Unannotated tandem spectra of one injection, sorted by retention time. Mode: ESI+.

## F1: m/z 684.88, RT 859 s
M/Z | Height
----- | -----
354.81 | 0.13
357.87 | 0.08
358.57 | 0.23
359.49 | 0.07
428.76 | 1.00
429.78 | 0.42
666.72 | 0.06
683.21 | 0.11

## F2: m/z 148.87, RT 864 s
M/Z | Height
----- | -----
58.62 | 0.01
86.71 | 0.04
93.48 | 0.01
106.21 | 0.03
106.95 | 0.01
115.87 | 0.02
120.83 | 0.04
121.85 | 0.04
129.90 | 0.02
130.68 | 0.11
131.65 | 0.02
135.60 | 0.02
148.84 | 1.00

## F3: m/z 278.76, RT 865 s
M/Z | Height
----- | -----
123.04 | 0.08
148.88 | 0.22
164.95 | 0.07
166.56 | 0.56
187.94 | 0.07
192.67 | 0.06
204.61 | 1.00
207.36 | 0.07
221.34 | 0.09
222.35 | 0.08
230.92 | 0.06
232.03 | 0.06
233.81 | 0.13
242.10 | 0.10
245.79 | 0.14
247.49 | 0.05
249.28 | 0.12
259.68 | 0.23
260.60 | 0.26
262.29 | 0.10
264.73 | 0.10
278.81 | 0.57

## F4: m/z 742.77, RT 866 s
M/Z | Height
----- | -----
508.88 | 0.58
590.90 | 0.85
699.11 | 0.62
715.01 | 0.62
723.99 | 1.00
724.77 | 0.55
726.41 | 0.42

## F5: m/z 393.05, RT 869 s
M/Z | Height
----- | -----
112.10 | 0.05
148.86 | 0.99
149.85 | 0.63
150.84 | 0.15
166.68 | 0.37
167.68 | 0.39
168.68 | 0.10
260.47 | 0.58
261.41 | 0.39
262.35 | 0.09
278.19 | 0.11
278.82 | 0.49
279.70 | 1.00
280.58 | 0.26
346.86 | 0.08
360.70 | 0.04

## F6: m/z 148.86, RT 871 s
M/Z | Height
----- | -----
58.53 | 0.02
59.56 | 0.01
72.72 | 0.03
100.67 | 0.02
101.55 | 0.02
104.42 | 0.05
106.77 | 0.06
115.73 | 0.01
116.50 | 0.02
120.88 | 0.03
122.56 | 0.02
130.64 | 0.03
131.42 | 0.04
132.74 | 0.03
148.79 | 1.00

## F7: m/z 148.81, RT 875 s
M/Z | Height
----- | -----
72.54 | 0.07
87.03 | 0.01
102.62 | 0.02
106.99 | 0.02
117.80 | 0.01
130.55 | 0.07
131.67 | 0.02
138.50 | 0.02
148.79 | 1.00

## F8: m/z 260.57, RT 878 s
M/Z | Height
----- | -----
168.76 | 0.04
182.76 | 0.17
183.61 | 0.07
190.58 | 0.08
196.64 | 0.08
212.61 | 0.04
216.64 | 0.05
224.60 | 0.16
229.32 | 0.05
232.39 | 0.12
233.01 | 0.05
241.72 | 0.13
242.62 | 1.00
245.32 | 0.12
260.89 | 0.88

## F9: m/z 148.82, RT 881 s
M/Z | Height
----- | -----
72.58 | 0.06
86.47 | 0.03
106.75 | 0.03
120.44 | 0.03
129.65 | 0.04
130.62 | 0.07
134.50 | 0.03
148.82 | 1.00

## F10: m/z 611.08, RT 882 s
M/Z | Height
----- | -----
238.36 | 0.05
239.91 | 0.04
284.70 | 0.08
285.88 | 0.05
298.69 | 0.25
353.70 | 0.05
354.84 | 0.44
355.66 | 0.62
370.66 | 0.09
371.87 | 0.10
372.50 | 0.03
373.41 | 0.07
386.72 | 0.09
387.54 | 0.07
507.91 | 0.04
553.07 | 0.03
577.71 | 0.04
593.47 | 0.18
610.83 | 1.00

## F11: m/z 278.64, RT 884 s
M/Z | Height
----- | -----
120.12 | 0.06
148.80 | 0.86
154.41 | 0.08
166.68 | 0.28
189.90 | 0.07
192.89 | 0.13
204.41 | 1.00
211.84 | 0.11
218.66 | 0.06
219.81 | 0.10
220.85 | 0.11
222.82 | 0.16
231.90 | 0.05
233.53 | 0.12
242.66 | 0.09
244.46 | 0.22
245.36 | 0.10
250.33 | 0.14
259.84 | 0.37
260.70 | 0.17
263.50 | 0.12
278.92 | 0.46

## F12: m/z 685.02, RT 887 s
M/Z | Height
----- | -----
354.78 | 0.14
355.83 | 0.07
358.53 | 0.25
359.48 | 0.17
428.81 | 1.00
429.80 | 0.81
683.24 | 0.05
684.78 | 0.13

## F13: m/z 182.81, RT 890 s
M/Z | Height
----- | -----
112.79 | 0.06
120.70 | 0.05
122.86 | 0.80
124.85 | 0.07
126.80 | 0.06
138.49 | 0.13
139.79 | 0.04
150.75 | 0.04
154.69 | 0.25
164.74 | 0.97
168.60 | 0.09
182.72 | 1.00

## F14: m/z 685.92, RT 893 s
M/Z | Height
----- | -----
284.63 | 0.04
298.63 | 0.05
354.78 | 0.19
355.83 | 0.12
356.69 | 0.08
357.92 | 0.09
358.60 | 0.24
359.76 | 0.14
360.56 | 0.16
428.79 | 0.74
429.78 | 1.00
430.74 | 0.70
445.67 | 0.04
651.34 | 0.04
685.90 | 0.08

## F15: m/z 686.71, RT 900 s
M/Z | Height
----- | -----
354.84 | 0.11
356.87 | 0.11
358.44 | 0.10
359.48 | 0.11
360.47 | 0.13
428.81 | 0.48
429.79 | 0.44
430.74 | 1.00
431.76 | 0.06
668.75 | 0.05

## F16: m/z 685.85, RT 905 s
M/Z | Height
----- | -----
284.61 | 0.05
354.75 | 0.12
355.81 | 0.10
358.28 | 0.22
359.51 | 0.15
360.42 | 0.10
428.77 | 0.66
429.77 | 1.00
430.77 | 0.48
445.71 | 0.05
667.54 | 0.06

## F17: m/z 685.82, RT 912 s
M/Z | Height
----- | -----
298.25 | 0.05
354.76 | 0.14
355.70 | 0.10
358.47 | 0.14
359.50 | 0.19
360.39 | 0.09
391.18 | 0.05
428.78 | 0.72
429.78 | 1.00
430.76 | 0.35
445.57 | 0.05
667.71 | 0.05
684.08 | 0.06

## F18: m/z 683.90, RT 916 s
M/Z | Height
----- | -----
354.77 | 0.13
358.39 | 0.33
428.75 | 1.00
666.49 | 0.05
683.83 | 0.09

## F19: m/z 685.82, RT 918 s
M/Z | Height
----- | -----
354.92 | 0.09
355.77 | 0.12
358.43 | 0.23
359.54 | 0.10
360.48 | 0.14
428.72 | 0.64
429.76 | 1.00
430.79 | 0.35

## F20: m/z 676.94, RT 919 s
M/Z | Height
----- | -----
266.74 | 0.44
389.76 | 0.54
475.57 | 0.21
477.40 | 0.53
516.90 | 0.46
530.56 | 0.13
532.90 | 0.20
548.03 | 0.45
556.81 | 0.34
558.84 | 0.21
561.84 | 0.28
563.57 | 0.84
564.53 | 0.92
586.07 | 0.35
601.13 | 0.46
605.08 | 1.00
640.24 | 0.95
645.40 | 0.45
677.01 | 0.48

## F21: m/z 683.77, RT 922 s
M/Z | Height
----- | -----
284.52 | 0.04
340.73 | 0.04
354.97 | 0.09
358.30 | 0.28
415.24 | 0.10
427.76 | 0.07
428.73 | 1.00

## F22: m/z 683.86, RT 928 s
M/Z | Height
----- | -----
354.79 | 0.12
358.39 | 0.29
428.73 | 1.00
683.65 | 0.19

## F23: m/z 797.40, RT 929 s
M/Z | Height
----- | -----
779.20 | 0.70
797.29 | 1.00

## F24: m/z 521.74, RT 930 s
M/Z | Height
----- | -----
297.50 | 0.06
333.38 | 0.09
351.35 | 0.09
393.99 | 0.04
394.83 | 0.14
395.60 | 0.65
409.62 | 1.00

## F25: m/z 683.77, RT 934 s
M/Z | Height
----- | -----
354.83 | 0.15
358.40 | 0.36
428.74 | 1.00
683.96 | 0.04

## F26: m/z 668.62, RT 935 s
M/Z | Height
----- | -----
493.15 | 0.58
526.89 | 0.13
604.10 | 0.15
608.85 | 0.41
622.84 | 0.26
635.79 | 0.33
659.25 | 0.95
668.77 | 1.00

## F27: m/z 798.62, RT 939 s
M/Z | Height
----- | -----
589.94 | 0.67
689.89 | 0.22
723.04 | 0.31
737.85 | 0.07
738.95 | 0.19
771.14 | 0.28
780.59 | 0.14
790.15 | 0.11
798.38 | 1.00

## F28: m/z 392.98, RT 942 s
M/Z | Height
----- | -----
112.39 | 0.04
113.39 | 0.08
148.89 | 0.78
149.83 | 0.40
150.71 | 0.09
166.56 | 0.18
167.63 | 0.13
259.54 | 0.06
260.19 | 0.23
261.29 | 0.62
278.65 | 0.36
279.62 | 1.00
280.64 | 0.11

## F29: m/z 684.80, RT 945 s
M/Z | Height
----- | -----
354.77 | 0.10
358.42 | 0.17
428.74 | 1.00
429.75 | 0.23
444.62 | 0.05
683.02 | 0.05

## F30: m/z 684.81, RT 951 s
M/Z | Height
----- | -----
354.70 | 0.08
358.43 | 0.16
428.74 | 1.00
429.72 | 0.27
444.65 | 0.06
666.47 | 0.07
684.84 | 0.04

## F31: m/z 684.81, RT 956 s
M/Z | Height
----- | -----
354.81 | 0.10
358.41 | 0.19
359.43 | 0.06
428.75 | 1.00
429.73 | 0.24
444.61 | 0.06
666.46 | 0.04

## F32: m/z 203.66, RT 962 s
M/Z | Height
----- | -----
168.56 | 0.18
184.49 | 0.04
185.68 | 0.12
186.52 | 1.00
203.86 | 0.11

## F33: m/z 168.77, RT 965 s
M/Z | Height
----- | -----
108.72 | 1.00
122.78 | 0.14
126.66 | 0.04
140.59 | 0.20
150.61 | 0.85
151.70 | 0.06
168.79 | 0.88

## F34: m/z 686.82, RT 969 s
M/Z | Height
----- | -----
354.73 | 0.04
355.71 | 0.07
356.78 | 0.11
358.38 | 0.13
359.45 | 0.10
360.47 | 0.18
428.71 | 0.35
429.81 | 0.46
430.73 | 1.00
431.80 | 0.21
446.80 | 0.04
668.64 | 0.09
686.77 | 0.05

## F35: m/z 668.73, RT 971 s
M/Z | Height
----- | -----
411.65 | 0.38
454.06 | 0.25
497.74 | 0.25
515.50 | 0.51
555.90 | 0.47
608.66 | 0.16
638.66 | 0.91
650.89 | 1.00
653.33 | 0.23
668.78 | 0.09

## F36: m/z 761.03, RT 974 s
M/Z | Height
----- | -----
267.35 | 0.07
268.90 | 0.06
282.10 | 0.11
282.85 | 0.09
297.65 | 0.09
298.51 | 0.86
299.62 | 0.57
300.57 | 0.63
301.41 | 0.20
356.64 | 0.06
358.68 | 0.16
360.63 | 0.06
428.83 | 0.22
429.76 | 0.17
430.75 | 0.54
431.75 | 0.08
502.68 | 0.28
503.75 | 0.36
504.68 | 1.00
505.68 | 0.38
742.58 | 0.21
760.94 | 0.19

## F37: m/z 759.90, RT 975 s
M/Z | Height
----- | -----
266.70 | 0.05
280.95 | 0.12
281.81 | 0.08
282.79 | 0.06
297.59 | 0.05
298.53 | 1.00
299.51 | 0.43
300.53 | 0.15
354.87 | 0.05
355.86 | 0.05
358.49 | 0.16
359.42 | 0.11
360.39 | 0.06
428.78 | 0.41
429.76 | 0.34
430.72 | 0.12
502.71 | 0.39
503.70 | 0.73
504.69 | 0.30
741.66 | 0.06

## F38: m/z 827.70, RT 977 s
M/Z | Height
----- | -----
250.99 | 0.08
426.93 | 0.13
589.92 | 0.05
619.66 | 0.18
706.91 | 0.05
737.74 | 0.31
741.13 | 0.19
741.87 | 0.28
744.02 | 0.12
744.68 | 1.00
783.72 | 0.71
807.39 | 0.21
827.96 | 0.22

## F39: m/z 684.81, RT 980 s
M/Z | Height
----- | -----
354.83 | 0.12
358.49 | 0.20
359.58 | 0.10
428.75 | 1.00
429.76 | 0.29
445.70 | 0.05
666.37 | 0.04

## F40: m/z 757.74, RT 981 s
M/Z | Height
----- | -----
266.82 | 0.09
280.69 | 0.14
282.60 | 0.12
297.60 | 0.09
298.49 | 1.00
344.56 | 0.07
354.64 | 0.09
358.35 | 0.29
414.87 | 0.06
428.65 | 0.46
502.77 | 0.37
700.08 | 0.04
724.89 | 0.04

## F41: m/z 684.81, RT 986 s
M/Z | Height
----- | -----
354.76 | 0.12
358.39 | 0.10
359.49 | 0.07
428.75 | 1.00
429.75 | 0.33
683.11 | 0.07

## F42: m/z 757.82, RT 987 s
M/Z | Height
----- | -----
266.76 | 0.09
280.96 | 0.08
296.81 | 0.07
298.43 | 1.00
344.32 | 0.06
358.24 | 0.20
428.65 | 0.34
443.91 | 0.04
502.77 | 0.51
738.73 | 0.05

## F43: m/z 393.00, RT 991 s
M/Z | Height
----- | -----
112.56 | 0.06
148.87 | 0.65
149.94 | 0.50
150.94 | 0.07
166.67 | 0.31
167.63 | 0.24
259.40 | 0.08
260.46 | 0.35
261.45 | 0.49
278.66 | 0.39
279.67 | 1.00
280.71 | 0.15

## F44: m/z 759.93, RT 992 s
M/Z | Height
----- | -----
266.67 | 0.06
268.47 | 0.04
280.93 | 0.11
282.09 | 0.12
297.16 | 0.05
297.86 | 0.06
298.56 | 1.00
299.50 | 0.47
300.49 | 0.21
354.77 | 0.05
355.73 | 0.06
358.55 | 0.15
359.84 | 0.22
428.75 | 0.32
429.77 | 0.48
430.78 | 0.09
502.70 | 0.56
503.76 | 0.61
504.71 | 0.29
741.45 | 0.16

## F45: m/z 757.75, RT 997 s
M/Z | Height
----- | -----
266.85 | 0.06
280.83 | 0.12
282.59 | 0.10
284.56 | 0.09
298.39 | 1.00
312.48 | 0.06
344.47 | 0.05
354.89 | 0.07
358.37 | 0.35
414.85 | 0.18
428.72 | 0.46
502.64 | 0.71
638.78 | 0.04

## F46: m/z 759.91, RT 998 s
M/Z | Height
----- | -----
266.72 | 0.09
280.81 | 0.10
282.25 | 0.11
284.67 | 0.06
297.76 | 0.07
298.54 | 1.00
299.59 | 0.47
300.43 | 0.21
354.74 | 0.06
355.78 | 0.06
358.34 | 0.22
359.38 | 0.09
360.45 | 0.10
414.89 | 0.07
415.79 | 0.04
428.70 | 0.32
429.78 | 0.51
430.75 | 0.09
502.73 | 0.52
503.72 | 0.80
504.76 | 0.27
741.51 | 0.13

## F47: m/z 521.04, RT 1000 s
M/Z | Height
----- | -----
222.71 | 0.14
224.54 | 0.17
228.55 | 0.28
278.87 | 0.32
298.29 | 0.52
299.34 | 0.17
300.39 | 0.25
312.12 | 0.20
371.76 | 0.20
393.51 | 0.16
395.53 | 0.26
405.69 | 0.16
406.86 | 0.21
407.61 | 0.79
408.52 | 1.00
409.46 | 0.18
416.63 | 0.22
420.29 | 0.23
458.68 | 0.38
469.22 | 0.14
503.15 | 0.33
504.48 | 0.31

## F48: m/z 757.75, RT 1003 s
M/Z | Height
----- | -----
266.80 | 0.10
280.92 | 0.07
282.52 | 0.05
284.51 | 0.08
297.06 | 0.08
298.44 | 1.00
342.58 | 0.05
354.81 | 0.07
358.52 | 0.17
428.73 | 0.44
502.65 | 0.70
757.64 | 0.07

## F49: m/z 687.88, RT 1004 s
M/Z | Height
----- | -----
344.05 | 0.06
354.87 | 0.07
355.74 | 0.14
356.73 | 0.09
357.80 | 0.06
358.56 | 0.14
359.32 | 0.11
360.51 | 0.23
361.50 | 0.09
362.36 | 0.05
428.74 | 0.19
429.77 | 0.74
430.78 | 1.00
431.82 | 1.00
432.81 | 0.41
446.84 | 0.10
653.70 | 0.06
669.66 | 0.16
687.80 | 0.14

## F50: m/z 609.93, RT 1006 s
M/Z | Height
----- | -----
284.67 | 0.15
298.47 | 0.05
354.76 | 1.00
370.62 | 0.10
372.31 | 0.05
386.56 | 0.05
592.76 | 0.05
609.78 | 0.30

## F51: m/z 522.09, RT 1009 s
M/Z | Height
----- | -----
333.65 | 0.05
350.98 | 0.05
395.59 | 0.51
409.62 | 1.00
521.76 | 0.26

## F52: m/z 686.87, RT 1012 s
M/Z | Height
----- | -----
285.69 | 0.05
354.81 | 0.10
356.60 | 0.10
358.62 | 0.08
359.52 | 0.11
360.58 | 0.15
428.80 | 0.44
429.84 | 0.48
430.77 | 1.00
431.79 | 0.29
446.78 | 0.08
668.57 | 0.11
686.87 | 0.06

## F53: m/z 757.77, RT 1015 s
M/Z | Height
----- | -----
248.77 | 0.06
264.81 | 0.04
266.75 | 0.24
280.87 | 0.08
282.52 | 0.10
284.64 | 0.06
297.70 | 0.18
298.42 | 1.00
358.34 | 0.16
403.30 | 0.04
414.81 | 0.04
428.71 | 0.76
502.68 | 0.85
609.95 | 0.05
682.80 | 0.05
740.50 | 0.11

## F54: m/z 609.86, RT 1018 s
M/Z | Height
----- | -----
284.59 | 0.20
298.41 | 0.07
354.82 | 1.00
369.84 | 0.05
370.76 | 0.06
372.33 | 0.12
576.51 | 0.08
592.49 | 0.06
609.91 | 0.14

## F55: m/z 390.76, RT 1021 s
M/Z | Height
----- | -----
148.85 | 1.00
166.65 | 0.50
260.28 | 0.22
278.61 | 0.74

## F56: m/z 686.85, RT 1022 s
M/Z | Height
----- | -----
356.76 | 0.09
358.47 | 0.09
359.55 | 0.09
360.59 | 0.13
428.80 | 0.45
429.79 | 0.32
430.73 | 1.00
431.74 | 0.14
444.48 | 0.05

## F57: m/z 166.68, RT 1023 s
M/Z | Height
----- | -----
104.64 | 0.06
106.74 | 0.06
108.69 | 0.06
119.78 | 0.08
120.73 | 0.16
124.74 | 0.03
134.55 | 0.04
138.69 | 0.09
148.74 | 0.66
149.95 | 0.16
152.46 | 0.04
165.09 | 0.03
166.82 | 1.00

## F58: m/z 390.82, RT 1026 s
M/Z | Height
----- | -----
112.53 | 0.05
148.87 | 1.00
166.67 | 0.52
259.84 | 0.04
260.49 | 0.22
277.85 | 0.04
278.65 | 0.86

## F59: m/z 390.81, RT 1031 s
M/Z | Height
----- | -----
112.63 | 0.06
148.86 | 1.00
166.64 | 0.53
260.38 | 0.27
278.60 | 0.79

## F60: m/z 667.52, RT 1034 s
M/Z | Height
----- | -----
423.77 | 0.24
500.65 | 1.00
554.91 | 0.46
606.29 | 0.26
622.73 | 0.24

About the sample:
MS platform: LCQ Advantage
Preparation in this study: Culture extracts fractionated into seven fractions (A-G), each run in triplicate; LC-MS/MS on an LCQ Advantage ion trap.
Study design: Pseudomonas aeruginosa PA14 was grown with or without the bile acid taurolithocholic acid (TLCA) to see how it alters specialized metabolism. Extracts were separated into fractions A-G and analysed by tandem MS, with media-only and media plus TLCA controls.
Run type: medium control
Treatment: taurolithocholic acid (TLCA)
Study: Biofilm inhibitor taurolithocholic acid alters colony morphology, specialized metabolism, and virulence of Pseudomonas aeruginosa
